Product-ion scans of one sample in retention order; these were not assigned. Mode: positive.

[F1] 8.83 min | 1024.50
	989.277 Th, 34
	989.606 Th, 31
	994.275 Th, 19
	1001.583 Th, 30
	1003.584 Th, 22
	1009.324 Th, 32
	1012.597 Th, 19
	1015.001 Th, 20
	1015.513 Th, 27
	1018.594 Th, 100
	1019.590 Th, 62
	1020.614 Th, 24
	1021.295 Th, 19
	1021.590 Th, 21

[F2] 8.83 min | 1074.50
	1052.772 Th, 38
	1053.027 Th, 87
	1053.279 Th, 100
	1053.527 Th, 86
	1053.769 Th, 44
	1054.020 Th, 44
	1054.286 Th, 24
	1063.017 Th, 51
	1063.279 Th, 70
	1063.534 Th, 58
	1063.782 Th, 55
	1064.032 Th, 52
	1064.282 Th, 31
	1070.456 Th, 25

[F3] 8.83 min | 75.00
	51.021 Th, 3
	53.003 Th, 10
	55.052 Th, 3
	56.051 Th, 3
	57.035 Th, 3
	58.064 Th, 8
	59.052 Th, 100
	60.050 Th, 12
	60.082 Th, 6
	65.040 Th, 10
	69.044 Th, 24
	72.081 Th, 7

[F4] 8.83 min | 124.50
	55.054 Th, 10
	58.065 Th, 75
	59.048 Th, 32
	59.071 Th, 23
	65.038 Th, 15
	70.064 Th, 9
	72.078 Th, 10
	73.064 Th, 18
	77.036 Th, 9
	79.053 Th, 11
	91.052 Th, 9
	118.086 Th, 100
	120.082 Th, 15
	121.030 Th, 11

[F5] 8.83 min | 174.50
	91.057 Th, 39
	93.066 Th, 39
	107.049 Th, 38
	117.071 Th, 46
	130.065 Th, 36
	133.067 Th, 30
	135.045 Th, 60
	149.021 Th, 100
	152.140 Th, 33
	157.092 Th, 39
	162.112 Th, 99
	163.040 Th, 66
	163.122 Th, 43
	172.115 Th, 30

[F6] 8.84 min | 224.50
	91.056 Th, 41
	93.070 Th, 30
	120.080 Th, 37
	130.031 Th, 46
	149.022 Th, 100
	165.055 Th, 29
	173.082 Th, 28
	177.051 Th, 27
	177.128 Th, 30
	201.116 Th, 28
	205.159 Th, 81
	206.161 Th, 30
	217.105 Th, 27
	220.182 Th, 35

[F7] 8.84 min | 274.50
	57.069 Th, 4
	85.026 Th, 12
	149.021 Th, 100
	150.024 Th, 14
	201.112 Th, 5
	205.084 Th, 6
	260.184 Th, 28
	261.185 Th, 5
	270.278 Th, 3

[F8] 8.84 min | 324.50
	89.060 Th, 74
	133.088 Th, 100
	155.097 Th, 18
	177.113 Th, 56
	199.175 Th, 19
	221.140 Th, 29
	241.099 Th, 22
	283.108 Th, 19
	301.140 Th, 28
	315.144 Th, 28
	316.184 Th, 21
	317.119 Th, 19
	318.199 Th, 89
	318.703 Th, 33

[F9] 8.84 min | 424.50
	89.059 Th, 73
	133.085 Th, 100
	177.110 Th, 40
	221.084 Th, 36
	383.220 Th, 42
	393.209 Th, 32
	399.254 Th, 42
	401.195 Th, 59
	403.221 Th, 50
	413.244 Th, 39
	415.256 Th, 37
	419.248 Th, 47
	420.175 Th, 41
	421.240 Th, 44

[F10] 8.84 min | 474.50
	89.060 Th, 66
	133.086 Th, 100
	147.065 Th, 33
	177.113 Th, 33
	221.084 Th, 41
	341.018 Th, 83
	429.091 Th, 50
	443.284 Th, 31
	445.121 Th, 82
	453.211 Th, 42
	457.265 Th, 47
	459.277 Th, 45
	461.199 Th, 31
	465.248 Th, 42

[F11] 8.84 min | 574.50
	133.086 Th, 37
	545.313 Th, 35
	547.332 Th, 36
	553.228 Th, 27
	553.831 Th, 32
	555.279 Th, 28
	560.326 Th, 44
	561.342 Th, 33
	562.345 Th, 56
	563.349 Th, 33
	564.358 Th, 100
	565.357 Th, 48
	569.310 Th, 36
	572.370 Th, 29

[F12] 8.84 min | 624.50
	133.085 Th, 26
	355.066 Th, 35
	587.324 Th, 24
	591.355 Th, 34
	604.357 Th, 49
	605.358 Th, 22
	606.327 Th, 31
	608.388 Th, 100
	609.294 Th, 17
	609.393 Th, 27
	610.187 Th, 45
	611.184 Th, 26
	612.190 Th, 18
	613.346 Th, 23

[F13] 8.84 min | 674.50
	120.080 Th, 63
	133.086 Th, 39
	177.112 Th, 28
	253.118 Th, 65
	497.203 Th, 19
	611.248 Th, 39
	635.382 Th, 38
	652.410 Th, 100
	653.415 Th, 43
	657.370 Th, 34
	663.267 Th, 59
	663.769 Th, 49
	664.273 Th, 28
	669.311 Th, 26

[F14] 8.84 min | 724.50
	701.395 Th, 12
	702.398 Th, 5
	713.335 Th, 12
	714.345 Th, 5
	717.367 Th, 100
	718.370 Th, 34
	719.380 Th, 23
	720.396 Th, 8

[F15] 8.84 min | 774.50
	434.206 Th, 7
	752.467 Th, 6
	757.363 Th, 100
	758.370 Th, 37
	759.367 Th, 19
	760.362 Th, 5
	761.385 Th, 11
	762.389 Th, 7
	763.437 Th, 33
	764.443 Th, 14
	765.455 Th, 7
	766.469 Th, 6
	769.980 Th, 7
	770.474 Th, 5

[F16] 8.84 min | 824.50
	801.392 Th, 100
	802.396 Th, 37
	803.395 Th, 19
	804.170 Th, 3
	804.398 Th, 7
	808.496 Th, 3
	824.490 Th, 6

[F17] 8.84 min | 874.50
	850.527 Th, 74
	851.511 Th, 64
	852.513 Th, 69
	853.531 Th, 55
	856.517 Th, 54
	857.326 Th, 52
	858.525 Th, 69
	862.520 Th, 54
	863.533 Th, 96
	864.521 Th, 51
	868.521 Th, 100
	869.516 Th, 75
	872.535 Th, 81
	872.880 Th, 55

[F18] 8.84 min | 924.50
	904.471 Th, 100
	905.483 Th, 73
	906.521 Th, 36
	909.563 Th, 27
	909.902 Th, 31
	910.232 Th, 23
	913.547 Th, 24
	914.560 Th, 29
	914.898 Th, 31
	915.227 Th, 46
	915.566 Th, 46
	916.230 Th, 21
	919.560 Th, 31
	922.538 Th, 30

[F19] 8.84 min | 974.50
	951.481 Th, 46
	951.909 Th, 21
	952.247 Th, 37
	952.585 Th, 28
	952.914 Th, 23
	953.555 Th, 21
	957.552 Th, 35
	959.561 Th, 18
	960.573 Th, 24
	961.569 Th, 17
	964.449 Th, 79
	965.455 Th, 49
	971.377 Th, 100
	972.371 Th, 79

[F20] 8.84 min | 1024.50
	988.950 Th, 25
	989.277 Th, 49
	989.615 Th, 48
	989.954 Th, 33
	1001.585 Th, 41
	1002.594 Th, 32
	1009.331 Th, 41
	1009.590 Th, 25
	1011.292 Th, 24
	1014.995 Th, 29
	1015.507 Th, 25
	1018.606 Th, 100
	1019.610 Th, 55
	1020.612 Th, 32

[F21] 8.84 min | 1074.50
	1052.766 Th, 41
	1053.021 Th, 91
	1053.271 Th, 100
	1053.521 Th, 76
	1053.773 Th, 52
	1054.016 Th, 44
	1062.634 Th, 29
	1063.014 Th, 54
	1063.278 Th, 91
	1063.526 Th, 84
	1063.775 Th, 66
	1064.022 Th, 63
	1064.281 Th, 34
	1068.566 Th, 31

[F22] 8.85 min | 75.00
	51.025 Th, 11
	53.001 Th, 8
	53.040 Th, 4
	59.050 Th, 100
	60.053 Th, 9
	61.040 Th, 16
	69.045 Th, 23
	70.067 Th, 4
	73.065 Th, 9

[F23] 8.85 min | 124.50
	58.065 Th, 82
	59.049 Th, 30
	59.073 Th, 19
	65.039 Th, 21
	70.065 Th, 8
	72.082 Th, 14
	73.065 Th, 15
	77.039 Th, 14
	91.056 Th, 12
	93.057 Th, 8
	109.011 Th, 11
	118.087 Th, 100
	121.028 Th, 9
	122.095 Th, 11

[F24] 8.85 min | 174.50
	84.960 Th, 31
	93.070 Th, 29
	117.057 Th, 41
	133.069 Th, 38
	135.043 Th, 67
	137.069 Th, 31
	139.071 Th, 42
	145.100 Th, 35
	149.023 Th, 76
	151.116 Th, 31
	157.085 Th, 37
	162.111 Th, 100
	163.040 Th, 41
	170.097 Th, 34

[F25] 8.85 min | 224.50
	69.070 Th, 16
	93.070 Th, 19
	120.081 Th, 26
	121.064 Th, 19
	130.031 Th, 52
	145.102 Th, 18
	149.023 Th, 66
	159.064 Th, 21
	165.055 Th, 40
	177.056 Th, 28
	205.159 Th, 100
	206.157 Th, 17
	208.128 Th, 17
	220.178 Th, 26

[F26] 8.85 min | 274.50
	85.028 Th, 11
	121.026 Th, 4
	149.022 Th, 100
	150.025 Th, 11
	201.115 Th, 5
	205.086 Th, 9
	260.185 Th, 23
	261.188 Th, 4

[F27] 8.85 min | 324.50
	89.060 Th, 82
	133.086 Th, 100
	177.111 Th, 60
	199.127 Th, 25
	221.136 Th, 26
	241.100 Th, 22
	256.098 Th, 29
	283.111 Th, 21
	301.131 Th, 44
	302.110 Th, 32
	317.112 Th, 29
	318.115 Th, 19
	318.199 Th, 72
	318.698 Th, 22

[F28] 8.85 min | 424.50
	89.058 Th, 83
	133.085 Th, 100
	177.111 Th, 58
	399.256 Th, 63
	401.196 Th, 60
	403.215 Th, 33
	409.193 Th, 56
	412.747 Th, 42
	413.244 Th, 38
	414.263 Th, 37
	415.252 Th, 71
	416.269 Th, 34
	417.234 Th, 49
	421.245 Th, 61

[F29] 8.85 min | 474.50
	89.059 Th, 55
	133.086 Th, 100
	177.112 Th, 57
	283.173 Th, 38
	327.204 Th, 32
	341.020 Th, 91
	429.090 Th, 79
	430.090 Th, 41
	443.284 Th, 43
	445.122 Th, 68
	446.126 Th, 39
	453.217 Th, 54
	457.266 Th, 35
	459.281 Th, 44

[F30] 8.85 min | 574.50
	89.060 Th, 23
	133.086 Th, 46
	545.320 Th, 30
	547.339 Th, 27
	553.835 Th, 39
	554.327 Th, 25
	555.289 Th, 25
	556.310 Th, 22
	560.329 Th, 32
	562.343 Th, 47
	564.358 Th, 100
	567.261 Th, 23
	569.311 Th, 50
	572.365 Th, 24

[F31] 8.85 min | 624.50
	133.084 Th, 24
	355.068 Th, 27
	587.328 Th, 21
	591.359 Th, 42
	604.041 Th, 19
	604.353 Th, 51
	606.334 Th, 35
	608.386 Th, 100
	609.384 Th, 34
	610.177 Th, 45
	610.378 Th, 16
	611.181 Th, 38
	612.178 Th, 22
	613.346 Th, 40

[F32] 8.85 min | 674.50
	120.080 Th, 66
	133.085 Th, 36
	177.111 Th, 24
	253.119 Th, 70
	610.749 Th, 33
	611.250 Th, 43
	635.386 Th, 36
	652.414 Th, 100
	653.415 Th, 44
	657.369 Th, 32
	663.271 Th, 73
	663.771 Th, 59
	664.273 Th, 35
	669.310 Th, 27

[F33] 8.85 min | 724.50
	701.394 Th, 17
	702.395 Th, 6
	703.409 Th, 3
	713.336 Th, 13
	714.338 Th, 5
	717.365 Th, 100
	718.371 Th, 37
	719.378 Th, 25
	720.387 Th, 9

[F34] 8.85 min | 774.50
	434.207 Th, 6
	752.463 Th, 7
	757.366 Th, 100
	758.366 Th, 36
	759.369 Th, 18
	761.396 Th, 41
	762.400 Th, 15
	763.434 Th, 35
	764.438 Th, 15
	765.462 Th, 8
	766.477 Th, 6
	769.980 Th, 8
	770.232 Th, 7
	770.476 Th, 7

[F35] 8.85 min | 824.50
	801.387 Th, 100
	802.391 Th, 39
	803.388 Th, 18
	804.395 Th, 6
	807.476 Th, 3
	808.488 Th, 4
	821.494 Th, 4

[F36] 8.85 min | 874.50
	850.524 Th, 47
	853.808 Th, 32
	857.327 Th, 93
	858.338 Th, 40
	858.511 Th, 37
	862.518 Th, 30
	863.195 Th, 33
	863.508 Th, 41
	868.504 Th, 100
	869.516 Th, 51
	870.513 Th, 42
	871.517 Th, 34
	872.526 Th, 58
	872.869 Th, 61

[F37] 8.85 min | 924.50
	900.543 Th, 33
	904.468 Th, 100
	905.469 Th, 38
	905.544 Th, 48
	906.500 Th, 40
	909.557 Th, 47
	909.885 Th, 38
	910.230 Th, 31
	910.555 Th, 36
	913.538 Th, 36
	915.226 Th, 61
	915.559 Th, 47
	915.893 Th, 32
	919.554 Th, 37

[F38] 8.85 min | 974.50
	951.482 Th, 36
	951.917 Th, 39
	952.248 Th, 36
	952.484 Th, 21
	952.576 Th, 39
	952.926 Th, 22
	957.248 Th, 25
	957.557 Th, 27
	960.586 Th, 18
	961.597 Th, 27
	964.449 Th, 76
	965.454 Th, 50
	971.372 Th, 100
	972.377 Th, 81

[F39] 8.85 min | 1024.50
	989.606 Th, 18
	1001.585 Th, 20
	1003.588 Th, 21
	1004.584 Th, 30
	1009.333 Th, 37
	1011.616 Th, 21
	1014.499 Th, 42
	1015.000 Th, 32
	1017.598 Th, 22
	1018.604 Th, 100
	1019.600 Th, 61
	1020.612 Th, 27
	1021.594 Th, 23
	1022.257 Th, 18

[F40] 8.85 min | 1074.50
	1052.765 Th, 46
	1053.019 Th, 81
	1053.264 Th, 80
	1053.524 Th, 93
	1053.771 Th, 51
	1054.027 Th, 32
	1062.631 Th, 35
	1063.012 Th, 59
	1063.279 Th, 91
	1063.526 Th, 100
	1063.776 Th, 81
	1064.023 Th, 68
	1064.278 Th, 34
	1067.584 Th, 38

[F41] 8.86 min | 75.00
	53.001 Th, 12
	53.037 Th, 5
	55.051 Th, 8
	57.032 Th, 4
	58.026 Th, 4
	58.063 Th, 5
	59.050 Th, 100
	60.040 Th, 8
	60.078 Th, 8
	61.031 Th, 12
	65.036 Th, 5
	69.043 Th, 28
	70.065 Th, 5
	72.079 Th, 6

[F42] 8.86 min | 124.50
	58.065 Th, 70
	59.049 Th, 10
	59.072 Th, 21
	65.038 Th, 14
	70.066 Th, 7
	72.081 Th, 10
	73.066 Th, 15
	77.040 Th, 7
	91.054 Th, 11
	117.068 Th, 8
	118.087 Th, 100
	119.094 Th, 7
	121.031 Th, 16
	122.092 Th, 7

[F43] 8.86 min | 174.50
	73.063 Th, 40
	105.069 Th, 34
	107.046 Th, 33
	107.083 Th, 36
	130.064 Th, 41
	131.082 Th, 35
	133.063 Th, 36
	135.041 Th, 58
	137.098 Th, 41
	149.021 Th, 71
	159.084 Th, 36
	162.111 Th, 100
	163.038 Th, 55
	163.114 Th, 36

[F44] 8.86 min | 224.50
	91.054 Th, 24
	93.071 Th, 23
	129.069 Th, 24
	130.032 Th, 38
	149.023 Th, 62
	159.064 Th, 40
	165.054 Th, 38
	193.085 Th, 27
	201.115 Th, 21
	205.158 Th, 100
	206.162 Th, 26
	217.105 Th, 32
	220.179 Th, 31
	222.108 Th, 23

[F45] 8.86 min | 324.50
	89.058 Th, 84
	133.086 Th, 100
	177.112 Th, 62
	241.104 Th, 20
	256.099 Th, 21
	265.176 Th, 27
	283.107 Th, 32
	301.125 Th, 46
	314.180 Th, 20
	315.142 Th, 25
	317.124 Th, 28
	318.196 Th, 48
	318.701 Th, 25
	321.139 Th, 20

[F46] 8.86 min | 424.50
	89.060 Th, 67
	133.084 Th, 100
	177.111 Th, 40
	399.259 Th, 42
	401.198 Th, 75
	404.230 Th, 37
	405.216 Th, 29
	409.185 Th, 53
	411.237 Th, 39
	413.245 Th, 31
	414.257 Th, 38
	415.255 Th, 28
	418.205 Th, 31
	421.244 Th, 56

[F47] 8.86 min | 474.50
	89.060 Th, 67
	133.086 Th, 100
	147.066 Th, 46
	177.114 Th, 40
	341.022 Th, 99
	369.126 Th, 37
	429.090 Th, 56
	431.096 Th, 40
	443.292 Th, 68
	445.128 Th, 90
	446.127 Th, 45
	457.270 Th, 42
	459.282 Th, 72
	472.278 Th, 44

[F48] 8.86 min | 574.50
	89.060 Th, 32
	133.087 Th, 56
	177.114 Th, 35
	545.323 Th, 47
	547.330 Th, 33
	553.832 Th, 65
	554.330 Th, 62
	555.280 Th, 33
	556.303 Th, 34
	560.330 Th, 30
	562.347 Th, 68
	562.850 Th, 29
	564.362 Th, 100
	569.317 Th, 27

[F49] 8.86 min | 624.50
	133.085 Th, 25
	177.111 Th, 20
	355.066 Th, 32
	587.325 Th, 18
	591.355 Th, 40
	604.359 Th, 60
	606.333 Th, 49
	608.381 Th, 100
	609.381 Th, 40
	610.187 Th, 43
	611.189 Th, 29
	612.178 Th, 18
	613.342 Th, 35
	614.361 Th, 19

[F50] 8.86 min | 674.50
	120.081 Th, 69
	133.086 Th, 36
	177.112 Th, 23
	253.119 Th, 67
	610.748 Th, 40
	611.250 Th, 39
	635.389 Th, 37
	652.413 Th, 100
	653.416 Th, 41
	657.366 Th, 30
	663.271 Th, 75
	663.772 Th, 59
	664.274 Th, 32
	669.311 Th, 24

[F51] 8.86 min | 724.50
	701.397 Th, 15
	702.401 Th, 5
	713.341 Th, 12
	714.342 Th, 4
	717.370 Th, 100
	718.375 Th, 36
	719.381 Th, 24
	720.394 Th, 7
	721.396 Th, 3

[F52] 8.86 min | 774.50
	434.206 Th, 4
	757.363 Th, 62
	758.368 Th, 24
	759.371 Th, 11
	760.369 Th, 6
	761.394 Th, 100
	762.397 Th, 35
	763.413 Th, 32
	764.437 Th, 10
	765.455 Th, 6
	766.466 Th, 5
	769.978 Th, 4
	770.227 Th, 5
	770.477 Th, 4

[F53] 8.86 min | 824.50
	801.388 Th, 100
	802.392 Th, 39
	803.393 Th, 22
	804.393 Th, 7
	807.479 Th, 4
	808.493 Th, 4
	821.498 Th, 4
	822.503 Th, 3

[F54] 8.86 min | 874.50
	852.790 Th, 20
	853.516 Th, 22
	857.331 Th, 100
	857.513 Th, 21
	858.325 Th, 59
	859.323 Th, 22
	862.525 Th, 21
	863.523 Th, 33
	868.501 Th, 50
	869.514 Th, 48
	870.512 Th, 23
	872.534 Th, 30
	872.873 Th, 23
	874.503 Th, 25

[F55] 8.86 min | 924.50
	900.549 Th, 39
	901.549 Th, 38
	904.469 Th, 100
	905.466 Th, 43
	905.558 Th, 50
	909.219 Th, 36
	909.563 Th, 57
	909.899 Th, 48
	914.550 Th, 37
	914.904 Th, 51
	915.228 Th, 59
	915.574 Th, 47
	919.558 Th, 56
	919.899 Th, 36

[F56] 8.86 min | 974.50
	946.578 Th, 15
	946.914 Th, 14
	951.472 Th, 31
	951.919 Th, 19
	952.254 Th, 28
	952.587 Th, 29
	953.257 Th, 17
	957.253 Th, 16
	957.567 Th, 20
	961.589 Th, 17
	964.454 Th, 71
	965.454 Th, 40
	971.375 Th, 100
	972.376 Th, 77

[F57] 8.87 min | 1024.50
	989.284 Th, 32
	989.605 Th, 31
	1001.586 Th, 30
	1002.582 Th, 37
	1006.618 Th, 27
	1009.336 Th, 27
	1010.339 Th, 28
	1014.506 Th, 31
	1015.017 Th, 43
	1017.617 Th, 28
	1018.610 Th, 100
	1019.613 Th, 71
	1020.607 Th, 48
	1021.615 Th, 25

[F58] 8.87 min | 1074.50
	1053.008 Th, 78
	1053.270 Th, 66
	1053.520 Th, 78
	1053.768 Th, 39
	1062.625 Th, 47
	1063.017 Th, 57
	1063.274 Th, 100
	1063.522 Th, 85
	1063.651 Th, 34
	1063.779 Th, 69
	1064.014 Th, 63
	1064.275 Th, 33
	1067.555 Th, 41
	1068.593 Th, 29

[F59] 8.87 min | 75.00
	53.002 Th, 10
	53.038 Th, 3
	55.054 Th, 5
	56.051 Th, 3
	58.065 Th, 6
	59.050 Th, 100
	60.045 Th, 10
	60.081 Th, 5
	61.036 Th, 16
	62.028 Th, 3
	69.044 Th, 22
	72.079 Th, 5
	73.062 Th, 3

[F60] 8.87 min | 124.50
	58.064 Th, 50
	59.048 Th, 17
	59.071 Th, 22
	65.038 Th, 9
	69.069 Th, 7
	70.064 Th, 7
	72.079 Th, 15
	73.063 Th, 15
	107.071 Th, 8
	114.088 Th, 12
	115.055 Th, 10
	118.084 Th, 100
	119.086 Th, 12
	121.028 Th, 13

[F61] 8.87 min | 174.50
	59.047 Th, 59
	73.060 Th, 32
	84.959 Th, 48
	91.052 Th, 51
	105.068 Th, 37
	121.029 Th, 44
	131.087 Th, 44
	135.044 Th, 71
	139.074 Th, 32
	149.023 Th, 97
	157.101 Th, 39
	162.113 Th, 100
	163.040 Th, 45
	163.123 Th, 32

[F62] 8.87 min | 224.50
	91.053 Th, 35
	93.070 Th, 29
	130.033 Th, 37
	149.024 Th, 100
	159.066 Th, 46
	165.055 Th, 46
	179.071 Th, 34
	193.085 Th, 37
	201.112 Th, 46
	205.159 Th, 97
	210.146 Th, 35
	217.109 Th, 37
	220.181 Th, 37
	222.115 Th, 38

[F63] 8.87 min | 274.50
	57.069 Th, 3
	85.029 Th, 11
	121.031 Th, 4
	149.024 Th, 100
	150.028 Th, 11
	201.110 Th, 5
	205.085 Th, 8
	239.096 Th, 3
	260.186 Th, 23
	261.189 Th, 4
	272.186 Th, 4

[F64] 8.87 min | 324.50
	73.026 Th, 21
	89.059 Th, 95
	133.083 Th, 100
	177.110 Th, 52
	183.102 Th, 29
	241.092 Th, 28
	265.164 Th, 21
	283.104 Th, 31
	301.133 Th, 67
	303.117 Th, 21
	310.156 Th, 27
	318.194 Th, 88
	318.694 Th, 26
	321.123 Th, 26

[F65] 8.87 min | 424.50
	87.043 Th, 24
	89.058 Th, 48
	133.086 Th, 100
	145.061 Th, 33
	177.111 Th, 35
	283.177 Th, 25
	399.257 Th, 38
	400.243 Th, 24
	401.197 Th, 68
	413.241 Th, 32
	415.257 Th, 56
	421.176 Th, 28
	421.241 Th, 50
	422.246 Th, 26

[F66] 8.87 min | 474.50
	89.060 Th, 54
	133.087 Th, 100
	177.114 Th, 30
	221.088 Th, 44
	341.019 Th, 67
	342.020 Th, 39
	369.126 Th, 31
	429.091 Th, 44
	443.288 Th, 41
	445.124 Th, 86
	446.122 Th, 35
	453.210 Th, 61
	457.262 Th, 46
	459.277 Th, 46

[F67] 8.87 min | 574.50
	89.059 Th, 33
	133.084 Th, 70
	177.111 Th, 29
	542.282 Th, 30
	545.313 Th, 44
	547.336 Th, 36
	553.830 Th, 80
	554.335 Th, 42
	560.327 Th, 34
	562.344 Th, 100
	562.846 Th, 28
	564.360 Th, 98
	567.358 Th, 45
	572.363 Th, 32

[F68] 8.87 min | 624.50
	133.085 Th, 25
	355.069 Th, 37
	587.330 Th, 21
	591.358 Th, 36
	604.369 Th, 62
	605.360 Th, 24
	606.337 Th, 35
	608.387 Th, 100
	609.389 Th, 40
	610.182 Th, 40
	611.186 Th, 28
	612.186 Th, 30
	612.345 Th, 20
	614.371 Th, 23

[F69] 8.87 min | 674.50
	120.082 Th, 58
	133.087 Th, 40
	177.114 Th, 28
	253.121 Th, 62
	610.751 Th, 33
	611.250 Th, 36
	635.391 Th, 36
	652.415 Th, 100
	653.420 Th, 42
	657.369 Th, 27
	663.273 Th, 80
	663.774 Th, 59
	664.274 Th, 30
	669.310 Th, 27

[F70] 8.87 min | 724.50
	133.087 Th, 5
	177.114 Th, 4
	701.401 Th, 11
	702.400 Th, 4
	713.339 Th, 10
	717.370 Th, 100
	718.375 Th, 36
	719.385 Th, 24
	720.389 Th, 8

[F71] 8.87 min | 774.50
	757.362 Th, 30
	758.365 Th, 11
	759.365 Th, 6
	761.392 Th, 100
	762.396 Th, 40
	763.406 Th, 26
	764.422 Th, 8
	765.429 Th, 4
	769.974 Th, 3
	770.222 Th, 3

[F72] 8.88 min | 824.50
	797.995 Th, 3
	801.390 Th, 100
	802.394 Th, 42
	803.398 Th, 20
	804.404 Th, 7
	804.483 Th, 3
	807.482 Th, 5
	808.490 Th, 5
	819.461 Th, 3
	820.495 Th, 3
	821.505 Th, 4

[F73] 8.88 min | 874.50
	692.252 Th, 18
	850.527 Th, 25
	852.522 Th, 18
	852.762 Th, 20
	856.514 Th, 20
	857.333 Th, 100
	858.334 Th, 44
	858.516 Th, 16
	859.326 Th, 27
	863.528 Th, 23
	868.514 Th, 47
	869.513 Th, 21
	871.523 Th, 19
	872.527 Th, 32

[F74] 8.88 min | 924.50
	900.560 Th, 28
	901.554 Th, 27
	904.472 Th, 100
	905.496 Th, 89
	906.523 Th, 44
	909.891 Th, 41
	910.232 Th, 37
	910.559 Th, 39
	914.557 Th, 32
	915.233 Th, 54
	915.564 Th, 53
	916.541 Th, 30
	919.900 Th, 28
	920.241 Th, 29

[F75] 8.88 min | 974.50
	947.263 Th, 14
	951.483 Th, 36
	951.933 Th, 16
	952.254 Th, 31
	952.583 Th, 32
	956.910 Th, 16
	957.565 Th, 20
	961.598 Th, 15
	964.448 Th, 42
	965.454 Th, 25
	970.560 Th, 15
	971.380 Th, 100
	972.374 Th, 64
	972.574 Th, 14

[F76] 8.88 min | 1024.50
	989.270 Th, 32
	989.604 Th, 28
	1001.564 Th, 48
	1002.580 Th, 30
	1003.582 Th, 28
	1009.302 Th, 32
	1014.516 Th, 25
	1015.003 Th, 33
	1017.614 Th, 25
	1018.595 Th, 100
	1019.593 Th, 61
	1020.601 Th, 56
	1020.971 Th, 27
	1021.598 Th, 29

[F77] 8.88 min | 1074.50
	1053.009 Th, 74
	1053.269 Th, 100
	1053.516 Th, 89
	1053.768 Th, 49
	1054.017 Th, 34
	1062.618 Th, 67
	1063.016 Th, 41
	1063.278 Th, 96
	1063.521 Th, 79
	1063.627 Th, 42
	1063.768 Th, 69
	1064.016 Th, 82
	1064.275 Th, 46
	1068.593 Th, 47

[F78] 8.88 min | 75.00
	51.021 Th, 5
	53.002 Th, 4
	55.054 Th, 5
	57.058 Th, 3
	58.874 Th, 4
	59.051 Th, 100
	60.049 Th, 8
	61.038 Th, 18
	65.038 Th, 3
	69.045 Th, 18
	72.077 Th, 5

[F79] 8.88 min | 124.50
	58.027 Th, 10
	58.064 Th, 60
	59.048 Th, 15
	59.071 Th, 21
	65.037 Th, 18
	70.066 Th, 9
	72.079 Th, 13
	73.064 Th, 13
	107.071 Th, 8
	108.079 Th, 7
	115.075 Th, 8
	118.086 Th, 100
	119.085 Th, 18
	121.029 Th, 9

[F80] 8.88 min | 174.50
	91.054 Th, 30
	103.043 Th, 28
	105.070 Th, 36
	107.050 Th, 36
	120.080 Th, 39
	131.087 Th, 30
	135.045 Th, 87
	135.102 Th, 44
	143.074 Th, 35
	149.024 Th, 87
	158.098 Th, 40
	162.114 Th, 100
	163.124 Th, 31
	172.113 Th, 47

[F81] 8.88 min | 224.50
	77.038 Th, 18
	93.070 Th, 29
	129.127 Th, 22
	130.032 Th, 33
	149.023 Th, 81
	159.062 Th, 21
	165.055 Th, 29
	179.071 Th, 28
	193.085 Th, 23
	201.116 Th, 28
	205.160 Th, 100
	219.177 Th, 24
	220.185 Th, 35
	222.116 Th, 30

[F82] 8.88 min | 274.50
	57.071 Th, 3
	85.030 Th, 9
	121.028 Th, 4
	149.024 Th, 100
	150.027 Th, 11
	205.087 Th, 5
	260.188 Th, 16
	270.281 Th, 3
	272.190 Th, 5

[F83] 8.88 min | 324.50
	73.027 Th, 19
	89.059 Th, 66
	131.069 Th, 16
	133.083 Th, 100
	155.096 Th, 17
	177.112 Th, 52
	221.137 Th, 20
	241.148 Th, 17
	243.138 Th, 16
	279.212 Th, 19
	283.108 Th, 43
	301.132 Th, 45
	311.164 Th, 20
	318.196 Th, 44

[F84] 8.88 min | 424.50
	89.058 Th, 91
	133.086 Th, 100
	145.062 Th, 51
	177.111 Th, 47
	399.258 Th, 38
	401.199 Th, 75
	401.697 Th, 38
	403.227 Th, 44
	412.747 Th, 38
	413.244 Th, 58
	415.259 Th, 44
	419.200 Th, 49
	421.183 Th, 43
	421.247 Th, 55

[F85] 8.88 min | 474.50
	89.061 Th, 55
	133.086 Th, 88
	177.114 Th, 34
	341.020 Th, 96
	342.020 Th, 39
	429.086 Th, 53
	443.291 Th, 99
	444.285 Th, 34
	445.125 Th, 100
	446.126 Th, 42
	453.206 Th, 42
	457.270 Th, 41
	459.283 Th, 41
	466.283 Th, 34

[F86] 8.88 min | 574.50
	89.060 Th, 28
	133.085 Th, 63
	177.112 Th, 30
	542.284 Th, 30
	543.297 Th, 41
	545.322 Th, 41
	547.336 Th, 25
	550.802 Th, 25
	553.833 Th, 71
	554.334 Th, 34
	560.331 Th, 26
	562.342 Th, 69
	564.359 Th, 100
	565.355 Th, 24

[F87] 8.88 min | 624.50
	133.085 Th, 29
	355.070 Th, 34
	587.326 Th, 22
	591.358 Th, 40
	604.354 Th, 69
	606.332 Th, 26
	608.385 Th, 100
	609.269 Th, 23
	609.392 Th, 46
	610.186 Th, 63
	611.187 Th, 41
	611.310 Th, 25
	612.185 Th, 29
	613.355 Th, 33

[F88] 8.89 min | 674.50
	120.081 Th, 52
	133.087 Th, 39
	177.112 Th, 23
	253.118 Th, 45
	610.746 Th, 29
	611.246 Th, 27
	635.389 Th, 40
	652.410 Th, 100
	653.415 Th, 38
	657.365 Th, 19
	663.268 Th, 74
	663.770 Th, 69
	664.269 Th, 25
	669.303 Th, 20

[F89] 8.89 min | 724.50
	133.087 Th, 7
	177.113 Th, 6
	701.399 Th, 11
	702.408 Th, 4
	710.426 Th, 3
	713.341 Th, 10
	714.341 Th, 3
	717.370 Th, 100
	718.376 Th, 36
	719.384 Th, 25
	720.401 Th, 8

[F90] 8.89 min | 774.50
	757.364 Th, 21
	758.371 Th, 7
	759.365 Th, 4
	761.392 Th, 100
	762.397 Th, 42
	763.405 Th, 25
	764.407 Th, 8
	765.435 Th, 4

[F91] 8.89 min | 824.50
	797.995 Th, 3
	798.495 Th, 5
	800.989 Th, 3
	801.391 Th, 100
	802.395 Th, 43
	803.393 Th, 21
	804.159 Th, 4
	804.396 Th, 7
	807.488 Th, 4
	808.491 Th, 5
	819.461 Th, 3
	821.501 Th, 5
	822.505 Th, 4
	824.493 Th, 9

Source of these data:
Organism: Homo sapiens
Acquired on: TripleTOF 5600+
Clinical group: NASH with hepatocellular carcinoma
Method: SWATH positive mode
Material: serum
Data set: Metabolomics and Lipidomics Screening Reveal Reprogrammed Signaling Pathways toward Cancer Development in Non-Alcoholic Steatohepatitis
